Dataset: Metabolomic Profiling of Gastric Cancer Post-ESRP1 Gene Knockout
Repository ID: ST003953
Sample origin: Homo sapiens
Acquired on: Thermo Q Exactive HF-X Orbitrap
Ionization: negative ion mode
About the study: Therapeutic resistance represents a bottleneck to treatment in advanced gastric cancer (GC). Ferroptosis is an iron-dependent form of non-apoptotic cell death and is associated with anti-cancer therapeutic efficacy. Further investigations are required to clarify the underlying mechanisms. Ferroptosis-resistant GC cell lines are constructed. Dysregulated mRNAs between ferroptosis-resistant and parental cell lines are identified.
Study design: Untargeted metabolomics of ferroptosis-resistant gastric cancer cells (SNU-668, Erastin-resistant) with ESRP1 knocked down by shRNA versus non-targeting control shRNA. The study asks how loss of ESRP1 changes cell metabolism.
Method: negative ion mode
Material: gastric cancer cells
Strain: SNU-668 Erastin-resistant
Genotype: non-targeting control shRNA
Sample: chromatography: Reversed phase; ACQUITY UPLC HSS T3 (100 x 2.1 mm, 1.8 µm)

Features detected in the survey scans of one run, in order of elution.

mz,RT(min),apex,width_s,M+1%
562.035,0.85,3.2e5,9,-
132.029,0.86,3.5e6,7,9
89.007,0.86,1.8e6,4,-
185.993,0.86,1.2e6,7,-
302.899,0.86,5.3e5,11,-
290.919,0.86,4.6e5,9,-
292.072,0.86,3.5e5,8,-
288.922,0.87,1.3e6,10,-
233.008,0.87,6.3e5,6,-
247.994,0.87,4.0e5,5,-
136.027,0.88,1.6e6,8,-
286.925,0.88,1.3e6,11,-
250.948,0.88,1.0e6,9,-
312.948,0.88,7.2e5,6,-
266.922,0.88,6.3e5,5,-
208.963,0.88,6.3e5,5,-
247.045,0.88,6.1e5,9,-
187.990,0.88,4.7e5,5,-
288.120,0.88,4.0e5,8,-
92.024,0.89,3.6e6,9,5
192.989,0.89,2.3e6,6,-
194.986,0.89,8.6e5,7,-
203.018,0.89,8.3e5,5,-
117.928,0.89,7.6e5,174,-
304.896,0.89,7.3e5,8,-
252.945,0.89,6.7e5,10,-
254.990,0.89,4.6e5,7,-
268.919,0.89,4.2e5,8,-
260.977,0.89,4.0e5,4,-
181.036,0.89,3.8e5,5,-
112.985,0.90,3.5e6,7,-
372.104,0.90,3.0e5,7,-
346.991,0.90,3.0e5,21,-
228.064,0.91,1.6e6,74,-
160.061,0.91,5.3e5,8,-
135.037,0.91,3.5e5,6,-
130.086,0.93,3.3e6,7,-
108.901,0.93,3.1e6,5,-
264.028,0.94,2.9e5,12,-
130.050,0.94,3.2e6,7,-
172.961,0.95,3.5e5,7,-
333.094,0.96,2.3e6,10,18
374.120,0.96,2.8e5,6,-
115.003,0.96,2.3e6,4,-
176.974,0.96,3.7e5,10,-
188.056,0.96,3.6e5,7,-
232.047,0.96,3.5e5,7,-
377.033,0.96,3.1e5,5,-
196.959,0.96,3.0e5,10,-
82.971,0.97,1.3e6,2,-
219.013,0.97,4.1e5,7,-
214.021,0.97,2.9e5,12,-
152.022,0.98,1.3e6,9,-
249.003,0.98,7.9e5,8,-
270.985,0.98,7.8e5,5,-
210.981,0.98,5.8e5,7,-
130.050,0.99,3.6e6,4,-
108.901,0.99,2.9e6,2,-
132.945,0.99,2.8e6,4,-
108.019,0.99,1.5e6,8,-
361.088,0.99,6.2e5,5,-
188.999,0.99,3.8e5,10,-
73.028,1.00,1.0e6,11,-
236.978,1.00,5.1e5,11,-
272.842,1.00,3.8e5,24,-
117.041,1.00,2.9e5,7,-
118.022,1.01,1.0e6,11,-
311.049,1.01,3.1e5,6,-
290.071,1.01,3.0e5,10,-
110.024,1.01,2.9e6,7,-
332.845,1.01,2.9e5,11,-
132.945,1.02,3.6e6,2,-
341.039,1.02,3.2e6,5,-
174.977,1.02,1.0e6,11,-
200.056,1.02,5.9e5,6,-
154.915,1.02,3.5e5,5,-
289.067,1.02,2.7e6,10,-
124.006,1.02,5.9e5,21,-
99.008,1.02,5.0e5,10,-
122.024,1.02,5.0e5,10,-
140.034,1.02,4.5e5,5,-
314.905,1.03,3.6e5,8,-
360.141,1.03,2.8e5,8,-
440.021,1.04,5.0e5,4,-
152.034,1.04,4.5e5,10,-
462.003,1.04,4.4e5,5,-
400.003,1.04,4.0e5,7,-
336.887,1.04,3.9e5,7,-
358.018,1.04,1.3e6,6,14
136.891,1.04,9.2e5,3,-
306.058,1.04,8.8e5,6,14
198.917,1.04,3.9e5,10,-
342.044,1.05,3.5e6,8,12
134.894,1.05,3.0e6,7,-
131.082,1.05,1.7e6,12,-
284.041,1.05,3.4e5,6,-
240.051,1.05,1.9e6,5,-
240.022,1.05,7.4e5,11,-
248.054,1.05,6.9e5,13,-
135.894,1.05,4.2e5,6,-
